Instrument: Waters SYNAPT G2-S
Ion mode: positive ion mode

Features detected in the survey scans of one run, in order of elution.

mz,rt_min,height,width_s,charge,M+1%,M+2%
256.964,23.31,2.3e2,3,-,-,-
342.724,23.31,1.8e2,1,-,-,-
175.626,23.32,2.2e2,1,-,-,-
483.343,23.32,2.1e2,2,-,-,-
230.249,23.32,1.6e2,2,-,-,-
496.232,23.32,1.7e2,2,-,-,-
157.974,23.33,1.3e2,1,-,-,-
205.161,23.33,1.4e2,2,-,-,-
150.112,23.34,2.3e2,1,-,-,-
513.309,23.34,1.6e2,5,-,-,-
365.210,23.34,1.5e2,1,-,-,-
448.254,23.35,2.0e2,8,-,-,-
447.270,23.35,1.4e2,2,-,-,-
331.213,23.35,1.7e2,2,-,-,-
129.102,23.36,2.2e2,4,-,-,-
279.094,23.36,1.9e2,6,-,-,-
514.293,23.36,1.6e2,5,-,-,-
491.272,23.36,2.1e2,4,-,-,-
171.113,23.39,2.7e2,2,-,-,-
373.312,23.40,2.4e2,3,-,-,-
308.705,23.40,1.7e2,3,-,-,-
331.211,23.40,1.8e2,1,-,-,-
495.234,23.41,2.4e2,1,-,-,-
492.282,23.42,2.0e2,4,-,-,-
511.286,23.42,1.9e2,4,-,-,-
372.302,23.42,1.4e2,1,-,-,-
274.179,23.42,1.4e2,2,-,-,-
504.260,23.43,3.1e2,1,-,-,-
337.250,23.44,2.2e2,2,-,-,-
125.108,23.44,1.6e2,3,-,-,-
205.162,23.44,1.4e2,2,-,-,-
167.153,23.45,2.9e2,2,-,-,-
432.298,23.45,2.4e2,1,-,-,-
279.092,23.45,2.4e2,2,-,-,-
194.116,23.45,1.4e2,6,-,-,-
194.119,23.46,1.6e2,3,-,-,-
129.102,23.46,1.4e2,2,-,-,-
373.315,23.47,2.3e2,2,-,-,-
477.261,23.47,1.6e2,1,-,-,-
495.231,23.48,2.4e2,1,-,-,-
